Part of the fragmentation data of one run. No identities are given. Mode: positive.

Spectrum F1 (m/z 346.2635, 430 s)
- 179.143 ... 100
- 295.195 ... 14
- 193.158 ... 8
- 123.080 ... 8
- 277.184 ... 8
- 344.313 ... 8
- 339.231 ... 6
- 217.080 ... 6
- 166.113 ... 5
- 307.170 ... 5

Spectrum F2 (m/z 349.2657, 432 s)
- 179.142 ... 100
- 123.080 ... 13
- 180.144 ... 11
- 193.160 ... 5
- 295.192 ... 5
- 109.061 ... 4
- 135.077 ... 3
- 135.117 ... 3
- 259.124 ... 2
- 167.147 ... 2

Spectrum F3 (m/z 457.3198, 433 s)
- 165.091 ... 100
- 321.277 ... 70
- 455.326 ... 37
- 199.078 ... 26
- 295.195 ... 20
- 109.100 ... 19
- 322.273 ... 19
- 121.102 ... 19
- 317.171 ... 17
- 137.092 ... 16

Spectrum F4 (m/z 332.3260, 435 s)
- 240.268 ... 100
- 332.330 ... 38
- 91.051 ... 25
- 241.271 ... 15
- 295.193 ... 9
- 98.970 ... 7
- 119.085 ... 6
- 218.866 ... 4
- 236.884 ... 4
- 177.124 ... 3

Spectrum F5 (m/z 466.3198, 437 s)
- 294.315 ... 100
- 312.325 ... 18
- 295.318 ... 17
- 463.306 ... 11
- 165.092 ... 10
- 392.294 ... 7
- 155.008 ... 7
- 464.304 ... 5
- 313.333 ... 5
- 448.322 ... 4

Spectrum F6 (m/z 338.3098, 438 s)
- 268.298 ... 100
- 269.305 ... 18
- 179.101 ... 3
- 327.226 ... 3
- 268.247 ... 3
- 319.160 ... 3
- 269.105 ... 3
- 105.055 ... 3
- 173.969 ... 3
- 235.068 ... 3

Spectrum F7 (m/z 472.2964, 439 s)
- 196.061 ... 100
- 178.048 ... 50
- 197.065 ... 13
- 160.038 ... 11
- 372.257 ... 10
- 238.069 ... 9
- 134.056 ... 9
- 373.259 ... 8
- 354.242 ... 7
- 132.041 ... 6

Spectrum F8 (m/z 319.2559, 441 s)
- 113.058 ... 100
- 95.048 ... 32
- 165.091 ... 27
- 105.067 ... 13
- 95.084 ... 13
- 137.095 ... 10
- 143.083 ... 10
- 114.060 ... 9
- 91.051 ... 8
- 139.074 ... 8

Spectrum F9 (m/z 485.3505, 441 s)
- 321.277 ... 100
- 322.281 ... 38
- 188.067 ... 13
- 156.139 ... 8
- 319.257 ... 7
- 483.342 ... 7
- 145.084 ... 6
- 205.095 ... 6
- 159.091 ... 5

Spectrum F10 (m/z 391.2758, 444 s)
- 137.059 ... 100
- 177.090 ... 59
- 165.089 ... 24
- 191.107 ... 23
- 163.076 ... 16
- 138.064 ... 12
- 166.094 ... 5
- 178.094 ... 5
- 192.110 ... 4
- 109.060 ... 4

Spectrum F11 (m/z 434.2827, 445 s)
- 136.038 ... 100
- 154.048 ... 31
- 416.277 ... 17
- 276.156 ... 14
- 123.114 ... 13
- 199.110 ... 12
- 253.200 ... 11
- 107.082 ... 10
- 141.125 ... 9
- 253.248 ... 9

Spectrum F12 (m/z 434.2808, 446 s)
- 136.038 ... 100
- 154.048 ... 46
- 141.125 ... 15
- 123.115 ... 12
- 109.100 ... 11
- 137.041 ... 10
- 416.281 ... 9
- 245.228 ... 9
- 108.042 ... 9
- 95.084 ... 8

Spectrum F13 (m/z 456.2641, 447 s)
- 438.260 ... 100
- 439.264 ... 36
- 165.092 ... 26
- 440.272 ... 13
- 131.067 ... 12
- 219.066 ... 11
- 147.077 ... 11
- 228.970 ... 10
- 115.037 ... 10
- 149.093 ... 10

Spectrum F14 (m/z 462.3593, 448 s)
- 165.090 ... 100
- 426.349 ... 13
- 166.093 ... 13
- 205.120 ... 8
- 164.081 ... 7
- 137.095 ... 4
- 427.353 ... 3
- 149.096 ... 3
- 177.091 ... 2
- 203.107 ... 2

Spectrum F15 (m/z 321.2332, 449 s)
- 113.058 ... 100
- 321.237 ... 53
- 119.084 ... 46
- 91.053 ... 43
- 147.116 ... 42
- 117.067 ... 40
- 145.101 ... 39
- 121.099 ... 38
- 109.099 ... 36
- 93.068 ... 35

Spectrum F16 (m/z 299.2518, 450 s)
- 95.083 ... 100
- 109.099 ... 95
- 123.115 ... 83
- 141.127 ... 79
- 107.084 ... 70
- 133.099 ... 55
- 105.069 ... 51
- 81.066 ... 41
- 147.115 ... 39
- 119.083 ... 35

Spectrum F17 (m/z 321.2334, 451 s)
- 113.060 ... 100
- 121.100 ... 99
- 105.071 ... 98
- 95.083 ... 83
- 133.100 ... 71
- 107.086 ... 69
- 137.096 ... 67
- 217.114 ... 66
- 157.097 ... 59
- 93.069 ... 59

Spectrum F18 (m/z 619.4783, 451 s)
- 321.239 ... 100
- 322.243 ... 19
- 540.005 ... 4
- 323.245 ... 2
- 477.990 ... 1
- 558.016 ... 1

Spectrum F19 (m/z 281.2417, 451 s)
- 95.084 ... 100
- 105.068 ... 78
- 107.084 ... 64
- 91.053 ... 63
- 109.099 ... 62
- 119.084 ... 61
- 81.067 ... 61
- 133.101 ... 49
- 123.114 ... 38
- 121.099 ... 34

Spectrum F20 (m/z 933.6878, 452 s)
- 635.455 ... 100
- 636.458 ... 37
- 355.215 ... 33
- 373.227 ... 10
- 337.204 ... 9
- 637.461 ... 8
- 356.219 ... 6
- 338.210 ... 2
- 374.231 ... 2
- 357.220 ... 1

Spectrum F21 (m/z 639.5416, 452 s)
- 299.257 ... 100
- 281.246 ... 35
- 141.126 ... 34
- 253.252 ... 28
- 245.226 ... 22
- 263.236 ... 22
- 323.294 ... 19
- 300.261 ... 18
- 343.220 ... 17
- 123.116 ... 14

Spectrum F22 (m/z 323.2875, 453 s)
- 121.100 ... 100
- 95.083 ... 90
- 109.099 ... 84
- 107.084 ... 84
- 93.069 ... 60
- 105.068 ... 60
- 133.101 ... 57
- 91.052 ... 49
- 135.113 ... 42
- 321.240 ... 37

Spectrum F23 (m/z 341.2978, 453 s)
- 95.084 ... 100
- 121.099 ... 94
- 109.100 ... 77
- 107.084 ... 76
- 135.115 ... 68
- 93.068 ... 61
- 105.068 ... 53
- 119.084 ... 49
- 133.100 ... 48
- 91.053 ... 43

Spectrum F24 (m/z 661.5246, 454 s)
- 321.239 ... 100
- 322.242 ... 19
- 363.286 ... 14
- 364.289 ... 4
- 323.248 ... 2

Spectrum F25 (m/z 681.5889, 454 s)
- 323.293 ... 100
- 287.273 ... 59
- 121.099 ... 58
- 135.115 ... 56
- 305.283 ... 43
- 95.084 ... 41
- 109.100 ... 34
- 149.131 ... 32
- 161.131 ... 28
- 133.100 ... 28

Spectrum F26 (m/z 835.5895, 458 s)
- 485.359 ... 100
- 373.234 ... 52
- 484.353 ... 38
- 486.359 ... 29
- 374.235 ... 10
- 487.368 ... 6
- 321.279 ... 4
- 483.336 ... 4
- 355.221 ... 3
- 833.493 ... 3

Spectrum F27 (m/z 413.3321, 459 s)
- 177.091 ... 100
- 191.106 ... 37
- 203.105 ... 19
- 151.075 ... 18
- 165.090 ... 16
- 355.214 ... 16
- 131.083 ... 12
- 321.208 ... 11
- 189.092 ... 10
- 337.199 ... 9

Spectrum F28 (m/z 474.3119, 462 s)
- 196.060 ... 100
- 178.048 ... 67
- 160.038 ... 18
- 197.060 ... 12
- 134.059 ... 10
- 153.041 ... 8
- 179.052 ... 6
- 132.042 ... 6
- 135.030 ... 2
- 180.061 ... 2

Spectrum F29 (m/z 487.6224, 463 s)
- 485.358 ... 100
- 321.274 ... 14
- 322.279 ... 12
- 485.289 ... 5
- 296.195 ... 5
- 98.969 ... 4
- 484.362 ... 4
- 316.295 ... 4
- 435.284 ... 3

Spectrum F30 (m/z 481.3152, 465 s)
- 165.091 ... 100
- 321.278 ... 38
- 205.120 ... 7
- 166.088 ... 5
- 479.360 ... 5
- 203.108 ... 3
- 164.057 ... 3
- 201.157 ... 3
- 287.096 ... 3
- 149.129 ... 3

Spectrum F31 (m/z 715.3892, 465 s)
- 491.260 ... 100
- 465.212 ... 26
- 377.264 ... 19
- 492.261 ... 19
- 307.227 ... 16
- 247.130 ... 15
- 137.095 ... 15
- 131.067 ... 14
- 466.215 ... 13
- 121.111 ... 12

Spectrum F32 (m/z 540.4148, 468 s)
- 340.321 ... 100
- 283.261 ... 38
- 341.324 ... 21
- 123.117 ... 16
- 184.071 ... 11
- 102.090 ... 11
- 284.264 ... 8
- 366.331 ... 5
- 300.293 ... 4
- 367.336 ... 4

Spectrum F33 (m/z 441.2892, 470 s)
- 98.974 ... 100
- 165.092 ... 83
- 121.100 ... 66
- 189.164 ... 56
- 175.146 ... 45
- 317.199 ... 42
- 130.944 ... 36
- 149.098 ... 35
- 209.086 ... 34
- 223.055 ... 32

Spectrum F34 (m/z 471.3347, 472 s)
- 321.277 ... 100
- 322.282 ... 28
- 196.061 ... 15
- 151.076 ... 14
- 469.291 ... 14
- 213.087 ... 13
- 209.071 ... 11
- 109.099 ... 11
- 337.196 ... 10
- 191.105 ... 10

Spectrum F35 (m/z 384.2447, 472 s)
- 135.043 ... 100
- 131.048 ... 17
- 161.059 ... 11
- 384.249 ... 8
- 136.048 ... 7
- 103.054 ... 6
- 187.072 ... 6
- 175.075 ... 5
- 283.168 ... 4
- 145.064 ... 4

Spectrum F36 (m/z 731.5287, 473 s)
- 377.266 ... 100
- 378.272 ... 31
- 362.189 ... 19
- 376.316 ... 17
- 391.243 ... 16
- 361.266 ... 8
- 375.250 ... 7
- 393.204 ... 5
- 191.970 ... 4
- 173.961 ... 4

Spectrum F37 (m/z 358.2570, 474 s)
- 98.973 ... 100
- 189.122 ... 42
- 198.126 ... 25
- 109.100 ... 24
- 321.276 ... 21
- 107.084 ... 18
- 95.084 ... 16
- 91.053 ... 15
- 121.099 ... 14
- 116.985 ... 14

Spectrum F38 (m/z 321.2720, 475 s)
- 95.084 ... 100
- 91.053 ... 66
- 93.068 ... 64
- 109.100 ... 52
- 107.084 ... 51
- 105.068 ... 48
- 119.084 ... 38
- 131.084 ... 37
- 81.068 ... 30
- 113.058 ... 30

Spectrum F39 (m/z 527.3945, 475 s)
- 189.121 ... 100
- 198.126 ... 55
- 358.264 ... 50
- 377.237 ... 38
- 98.973 ... 24
- 358.762 ... 21
- 335.226 ... 14
- 321.275 ... 9
- 116.985 ... 7
- 378.242 ... 6

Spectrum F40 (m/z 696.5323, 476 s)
- 361.270 ... 100
- 358.262 ... 69
- 358.765 ... 30
- 189.121 ... 21
- 198.127 ... 20
- 377.237 ... 9
- 359.266 ... 8
- 362.273 ... 8
- 359.766 ... 2
- 378.238 ... 2

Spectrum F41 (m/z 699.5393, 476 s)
- 361.270 ... 100
- 362.274 ... 21
- 358.263 ... 19
- 358.765 ... 10
- 189.122 ... 7
- 198.127 ... 7
- 359.265 ... 4
- 363.277 ... 3
- 377.236 ... 3

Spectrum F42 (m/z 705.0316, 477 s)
- 367.281 ... 100
- 358.262 ... 75
- 377.237 ... 61
- 189.121 ... 41
- 363.279 ... 36
- 358.768 ... 34
- 361.272 ... 29
- 395.210 ... 27
- 393.207 ... 25
- 362.274 ... 24

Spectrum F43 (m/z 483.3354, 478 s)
- 319.259 ... 100
- 320.265 ... 26
- 377.242 ... 14
- 335.198 ... 13
- 481.331 ... 12
- 323.211 ... 12
- 174.955 ... 10
- 117.957 ... 9
- 321.280 ... 9
- 165.130 ... 8

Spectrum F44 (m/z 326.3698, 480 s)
- 186.221 ... 100
- 184.200 ... 12
- 233.901 ... 9
- 187.224 ... 9
- 220.887 ... 7
- 203.176 ... 7
- 199.111 ... 6

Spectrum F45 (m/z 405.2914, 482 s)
- 151.074 ... 100
- 191.106 ... 14
- 152.078 ... 13
- 123.079 ... 5
- 205.124 ... 4
- 177.089 ... 3
- 150.069 ... 2
- 192.108 ... 2
- 387.288 ... 1
- 187.109 ... 1

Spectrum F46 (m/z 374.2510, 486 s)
- 337.205 ... 100
- 319.195 ... 57
- 130.999 ... 28
- 149.011 ... 17
- 338.210 ... 16
- 145.100 ... 11
- 161.134 ... 11
- 247.935 ... 9
- 263.238 ... 8
- 106.064 ... 8

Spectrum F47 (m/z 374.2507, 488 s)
- 337.205 ... 100
- 319.195 ... 51
- 338.208 ... 19
- 167.021 ... 17
- 149.010 ... 16
- 131.000 ... 16
- 320.197 ... 10
- 109.102 ... 10
- 245.226 ... 8
- 355.212 ... 6

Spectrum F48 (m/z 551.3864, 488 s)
- 337.205 ... 100
- 319.195 ... 36
- 149.011 ... 27
- 374.256 ... 21
- 197.117 ... 20
- 338.208 ... 18
- 263.236 ... 13
- 167.022 ... 12
- 131.001 ... 11
- 393.231 ... 10

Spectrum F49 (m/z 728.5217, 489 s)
- 377.266 ... 100
- 374.258 ... 21
- 337.207 ... 19
- 378.269 ... 11
- 374.759 ... 10
- 197.119 ... 9
- 375.254 ... 9
- 393.227 ... 7
- 263.238 ... 5
- 337.272 ... 5

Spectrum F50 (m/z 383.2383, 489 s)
- 335.163 ... 100
- 229.000 ... 98
- 157.013 ... 74
- 333.159 ... 61
- 336.169 ... 59
- 173.109 ... 58
- 149.131 ... 56
- 105.068 ... 53
- 153.019 ... 50
- 133.102 ... 50

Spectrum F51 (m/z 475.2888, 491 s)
- 251.047 ... 100
- 307.110 ... 73
- 363.170 ... 44
- 308.113 ... 18
- 252.047 ... 16
- 364.175 ... 15
- 147.113 ... 7
- 178.050 ... 6
- 309.118 ... 5
- 161.133 ... 4

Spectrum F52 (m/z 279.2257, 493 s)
- 95.085 ... 100
- 109.099 ... 70
- 107.084 ... 30
- 93.068 ... 25
- 135.115 ... 21
- 123.114 ... 20
- 96.086 ... 16
- 121.098 ... 14
- 131.084 ... 13
- 81.068 ... 11

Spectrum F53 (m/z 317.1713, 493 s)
- 110.974 ... 100
- 109.097 ... 69
- 207.052 ... 68
- 239.095 ... 54
- 81.067 ... 39
- 257.103 ... 37
- 151.005 ... 36
- 187.078 ... 35
- 197.050 ... 31
- 128.988 ... 30

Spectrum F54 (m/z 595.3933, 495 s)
- 317.179 ... 100
- 335.189 ... 58
- 318.180 ... 16
- 336.193 ... 14
- 301.197 ... 3
- 297.210 ... 3
- 337.195 ... 3
- 359.202 ... 3
- 317.125 ... 3
- 358.203 ... 3

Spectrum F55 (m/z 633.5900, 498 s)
- 95.083 ... 100
- 109.100 ... 82
- 263.272 ... 60
- 123.115 ... 60
- 317.178 ... 45
- 281.283 ... 39
- 97.099 ... 36
- 335.190 ... 31
- 299.293 ... 23
- 81.067 ... 20

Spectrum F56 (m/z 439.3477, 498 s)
- 203.177 ... 100
- 189.163 ... 91
- 191.179 ... 28
- 149.133 ... 26
- 201.162 ... 25
- 109.099 ... 24
- 135.116 ... 21
- 121.099 ... 20
- 204.181 ... 18
- 133.101 ... 17

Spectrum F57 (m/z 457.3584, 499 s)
- 203.178 ... 100
- 191.179 ... 76
- 189.161 ... 43
- 249.186 ... 22
- 163.146 ... 14
- 133.100 ... 12
- 109.101 ... 11
- 153.090 ... 10
- 119.084 ... 9
- 107.084 ... 9

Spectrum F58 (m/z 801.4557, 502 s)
- 491.263 ... 100
- 551.285 ... 34
- 333.197 ... 33
- 523.253 ... 24
- 552.293 ... 21
- 375.253 ... 16
- 492.268 ... 16
- 184.069 ... 15
- 437.191 ... 15
- 647.257 ... 13

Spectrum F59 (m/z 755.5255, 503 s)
- 375.250 ... 100
- 403.280 ... 53
- 376.252 ... 25
- 374.300 ... 18
- 404.284 ... 16
- 401.270 ... 6
- 377.262 ... 6
- 375.301 ... 5
- 375.197 ... 4
- 184.070 ... 2

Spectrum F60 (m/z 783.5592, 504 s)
- 403.282 ... 100
- 404.286 ... 32
- 184.073 ... 13
- 401.264 ... 10
- 343.267 ... 4
- 405.285 ... 2
- 433.262 ... 2
- 402.268 ... 1
- 404.194 ... 1
- 429.264 ... 1

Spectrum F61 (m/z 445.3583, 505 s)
- 165.090 ... 100
- 203.106 ... 15
- 166.094 ... 11
- 137.095 ... 9
- 177.089 ... 8
- 149.094 ... 4
- 231.137 ... 4
- 217.123 ... 4
- 189.091 ... 3
- 205.120 ... 3

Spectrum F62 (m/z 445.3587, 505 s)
- 165.090 ... 100
- 203.106 ... 15
- 166.093 ... 11
- 137.095 ... 7
- 177.091 ... 6
- 189.090 ... 5
- 149.095 ... 4
- 231.138 ... 3
- 191.105 ... 3
- 204.110 ... 2

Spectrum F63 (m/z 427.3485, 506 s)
- 165.089 ... 100
- 203.106 ... 71
- 189.085 ... 20
- 204.110 ... 15
- 149.096 ... 15
- 217.120 ... 13
- 177.089 ... 11
- 166.090 ... 11
- 231.138 ... 9
- 201.119 ... 8

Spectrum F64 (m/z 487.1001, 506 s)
- 485.361 ... 100
- 485.116 ... 20
- 321.280 ... 7
- 185.168 ... 4
- 356.325 ... 4
- 114.091 ... 4
- 485.295 ... 3
- 149.129 ... 3
- 223.048 ... 3
- 485.260 ... 3

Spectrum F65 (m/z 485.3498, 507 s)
- 321.281 ... 100
- 114.091 ... 74
- 165.088 ... 70
- 302.056 ... 50
- 482.380 ... 50
- 226.052 ... 46
- 191.104 ... 45
- 245.987 ... 38
- 322.276 ... 36
- 297.159 ... 34

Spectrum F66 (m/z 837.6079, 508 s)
- 485.361 ... 100
- 486.366 ... 26
- 484.352 ... 15
- 375.253 ... 9
- 487.368 ... 7
- 574.488 ... 6
- 376.254 ... 6
- 321.274 ... 4
- 485.288 ... 3
- 165.093 ... 3

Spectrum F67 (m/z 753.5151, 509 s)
- 375.249 ... 100
- 401.265 ... 95
- 376.253 ... 32
- 402.267 ... 20
- 403.280 ... 11
- 125.018 ... 8
- 402.223 ... 4
- 293.245 ... 3
- 375.189 ... 2
- 279.165 ... 2

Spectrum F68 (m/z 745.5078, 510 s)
- 375.251 ... 100
- 393.260 ... 94
- 376.253 ... 24
- 394.264 ... 22
- 333.239 ... 3
- 377.252 ... 3
- 125.020 ... 2
- 184.074 ... 2
- 393.177 ... 1
- 394.185 ... 1

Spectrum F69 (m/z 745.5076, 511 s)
- 375.250 ... 100
- 393.261 ... 92
- 376.255 ... 22
- 394.264 ... 17
- 125.019 ... 3
- 333.241 ... 3
- 377.256 ... 3
- 395.267 ... 3
- 393.176 ... 1
- 293.253 ... 1

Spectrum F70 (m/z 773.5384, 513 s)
- 393.261 ... 100
- 403.281 ... 70
- 394.267 ... 18
- 404.286 ... 15
- 402.271 ... 4
- 401.268 ... 3
- 395.259 ... 3
- 405.291 ... 2
- 184.074 ... 2
- 333.243 ... 2

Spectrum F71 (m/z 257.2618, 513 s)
- 102.090 ... 100
- 116.107 ... 24
- 88.077 ... 22
- 117.960 ... 20
- 200.202 ... 17
- 139.113 ... 16
- 88.058 ... 15
- 115.965 ... 14
- 228.894 ... 14
- 247.028 ... 13

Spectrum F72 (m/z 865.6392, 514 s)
- 485.360 ... 100
- 403.282 ... 42
- 484.352 ... 33
- 486.361 ... 28
- 483.342 ... 16
- 404.285 ... 12
- 227.103 ... 7
- 321.277 ... 6
- 863.538 ... 3
- 403.232 ... 3

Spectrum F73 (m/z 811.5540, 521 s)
- 433.293 ... 100
- 434.296 ... 23
- 401.265 ... 22
- 402.268 ... 6
- 435.297 ... 4
- 184.072 ... 2

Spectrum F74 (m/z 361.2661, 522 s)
- 95.048 ... 100
- 105.069 ... 28
- 107.049 ... 15
- 143.084 ... 15
- 131.083 ... 15
- 95.083 ... 13
- 91.051 ... 11
- 93.067 ... 10
- 96.051 ... 9
- 119.084 ... 9

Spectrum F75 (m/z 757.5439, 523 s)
- 401.266 ... 100
- 402.271 ... 26
- 379.281 ... 21
- 380.284 ... 5
- 184.073 ... 4
- 403.271 ... 3
- 341.248 ... 2
- 441.306 ... 1

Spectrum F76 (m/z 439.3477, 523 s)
- 203.179 ... 100
- 189.163 ... 47
- 191.178 ... 46
- 201.163 ... 21
- 135.116 ... 20
- 205.195 ... 16
- 149.130 ... 14
- 204.182 ... 14
- 109.100 ... 13
- 147.115 ... 12

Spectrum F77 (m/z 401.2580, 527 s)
- 113.059 ... 100
- 125.020 ... 25
- 299.232 ... 19
- 95.082 ... 10
- 357.211 ... 10
- 375.224 ... 9
- 341.248 ... 8
- 376.221 ... 7
- 87.046 ... 7
- 139.072 ... 7

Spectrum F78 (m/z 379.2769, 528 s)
- 113.059 ... 100
- 95.047 ... 54
- 131.084 ... 15
- 135.116 ... 14
- 107.084 ... 13
- 93.068 ... 13
- 119.084 ... 12
- 105.068 ... 12
- 133.100 ... 11
- 121.100 ... 11

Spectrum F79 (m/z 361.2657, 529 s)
- 95.047 ... 100
- 91.051 ... 19
- 107.047 ... 19
- 93.069 ... 18
- 129.068 ... 17
- 143.085 ... 16
- 133.102 ... 15
- 145.099 ... 15
- 131.085 ... 14
- 121.101 ... 13

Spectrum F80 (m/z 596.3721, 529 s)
- 301.253 ... 100
- 333.171 ... 72
- 113.058 ... 39
- 373.181 ... 36
- 335.169 ... 30
- 435.205 ... 28
- 235.063 ... 26
- 95.047 ... 24
- 183.030 ... 23
- 334.179 ... 22

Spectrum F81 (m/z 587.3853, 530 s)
- 209.120 ... 100
- 375.220 ... 80
- 218.125 ... 61
- 113.058 ... 39
- 417.231 ... 31
- 357.208 ... 28
- 399.224 ... 24
- 333.211 ... 21
- 376.225 ... 17
- 98.973 ... 15

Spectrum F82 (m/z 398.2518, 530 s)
- 375.223 ... 100
- 113.059 ... 92
- 333.209 ... 70
- 357.211 ... 42
- 98.974 ... 42
- 125.018 ... 40
- 95.048 ... 30
- 361.203 ... 27
- 116.985 ... 27
- 159.116 ... 25

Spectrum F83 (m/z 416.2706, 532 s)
- 136.038 ... 100
- 152.034 ... 64
- 204.066 ... 39
- 218.080 ... 38
- 151.074 ... 29
- 154.048 ... 28
- 232.099 ... 25
- 313.203 ... 18
- 264.121 ... 16
- 250.108 ... 15

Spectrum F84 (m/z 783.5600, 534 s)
- 401.266 ... 100
- 402.269 ... 42
- 405.298 ... 27
- 403.272 ... 7
- 184.072 ... 5
- 406.301 ... 5
- 125.018 ... 3

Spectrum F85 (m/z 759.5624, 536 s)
- 377.266 ... 100
- 405.298 ... 72
- 378.270 ... 23
- 406.302 ... 15
- 184.072 ... 10
- 401.266 ... 8
- 402.267 ... 7
- 379.272 ... 5
- 407.299 ... 3
- 403.271 ... 2

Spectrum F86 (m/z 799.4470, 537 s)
- 799.458 ... 100
- 491.258 ... 23
- 184.075 ... 8
- 492.268 ... 7
- 549.263 ... 7
- 377.267 ... 6
- 361.238 ... 4
- 637.410 ... 4
- 331.182 ... 3
- 401.270 ... 3

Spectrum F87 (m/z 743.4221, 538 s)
- 743.432 ... 100
- 465.207 ... 23
- 519.292 ... 14
- 466.217 ... 5
- 405.289 ... 5
- 377.265 ... 4
- 135.119 ... 4
- 520.303 ... 3
- 184.071 ... 3
- 93.069 ... 2

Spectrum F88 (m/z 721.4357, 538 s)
- 281.176 ... 100
- 335.259 ... 86
- 207.138 ... 60
- 541.386 ... 55
- 147.115 ... 37
- 171.115 ... 27
- 336.263 ... 23
- 261.220 ... 18
- 161.134 ... 18
- 93.066 ... 17

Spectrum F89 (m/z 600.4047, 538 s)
- 157.101 ... 100
- 221.153 ... 98
- 145.100 ... 91
- 233.153 ... 86
- 159.116 ... 84
- 171.116 ... 78
- 197.132 ... 72
- 183.116 ... 66
- 209.131 ... 65
- 203.143 ... 57

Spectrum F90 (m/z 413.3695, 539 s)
- 149.095 ... 100
- 189.127 ... 63
- 175.111 ... 14
- 150.099 ... 12
- 190.130 ... 7
- 203.142 ... 6
- 174.103 ... 6
- 121.102 ... 4
- 105.067 ... 3
- 411.299 ... 2

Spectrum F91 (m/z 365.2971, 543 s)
- 121.099 ... 100
- 109.099 ... 98
- 93.068 ... 97
- 95.084 ... 88
- 107.084 ... 78
- 133.101 ... 68
- 135.115 ... 62
- 105.067 ... 61
- 119.083 ... 54
- 147.115 ... 40

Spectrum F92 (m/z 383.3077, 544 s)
- 121.100 ... 100
- 95.084 ... 87
- 135.116 ... 79
- 107.084 ... 73
- 93.069 ... 60
- 109.100 ... 52
- 105.068 ... 49
- 133.100 ... 47
- 91.052 ... 41
- 147.115 ... 38

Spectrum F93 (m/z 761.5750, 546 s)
- 405.298 ... 100
- 379.282 ... 37
- 377.267 ... 34
- 406.301 ... 28
- 380.286 ... 9
- 378.270 ... 8
- 184.073 ... 5
- 407.306 ... 3
- 402.268 ... 2
- 401.267 ... 2

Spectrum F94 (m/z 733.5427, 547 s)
- 377.266 ... 100
- 379.282 ... 26
- 378.269 ... 25
- 380.284 ... 4
- 125.020 ... 2
- 319.261 ... 2
- 405.297 ... 1

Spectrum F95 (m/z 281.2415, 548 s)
- 107.084 ... 100
- 95.083 ... 91
- 109.101 ... 77
- 105.068 ... 76
- 133.100 ... 72
- 147.115 ... 66
- 119.083 ... 55
- 91.052 ... 51
- 121.100 ... 41
- 93.068 ... 40

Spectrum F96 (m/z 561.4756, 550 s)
- 245.226 ... 100
- 263.237 ... 76
- 147.116 ... 55
- 109.100 ... 54
- 161.133 ... 50
- 95.083 ... 44
- 135.116 ... 41
- 133.100 ... 41
- 179.142 ... 37
- 175.148 ... 36

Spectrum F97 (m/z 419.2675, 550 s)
- 359.255 ... 100
- 193.918 ... 60
- 139.885 ... 32
- 156.888 ... 30
- 140.892 ... 30
- 223.007 ... 29
- 416.309 ... 29
- 95.079 ... 27
- 333.169 ... 27
- 125.019 ... 26

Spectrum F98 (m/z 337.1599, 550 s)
- 189.006 ... 100
- 174.990 ... 62
- 130.999 ... 54
- 185.012 ... 46
- 142.998 ... 45
- 157.015 ... 42
- 170.995 ... 41
- 140.983 ... 40
- 191.002 ... 32
- 169.011 ... 30

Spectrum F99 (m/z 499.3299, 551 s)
- 140.067 ... 100
- 497.365 ... 82
- 259.045 ... 80
- 237.110 ... 54
- 123.034 ... 49
- 245.151 ... 44
- 243.213 ... 39
- 121.060 ... 38
- 134.981 ... 38
- 102.089 ... 37

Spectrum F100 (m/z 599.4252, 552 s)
- 337.205 ... 100
- 319.196 ... 33
- 338.207 ... 23
- 320.198 ... 8
- 355.215 ... 5
- 145.100 ... 4
- 109.100 ... 4
- 221.151 ... 3
- 209.129 ... 3
- 171.116 ... 3

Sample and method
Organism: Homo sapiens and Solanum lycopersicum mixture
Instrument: maXis
Preparation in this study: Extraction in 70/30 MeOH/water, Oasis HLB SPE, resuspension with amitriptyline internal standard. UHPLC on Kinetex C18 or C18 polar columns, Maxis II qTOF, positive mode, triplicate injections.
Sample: material: mixture of human serum (NIST SRM 1950), human fecal extracts and tomato seedling extract; serum percent: 40; extract: 70/30 methanol/water, SPE Oasis HLB
Data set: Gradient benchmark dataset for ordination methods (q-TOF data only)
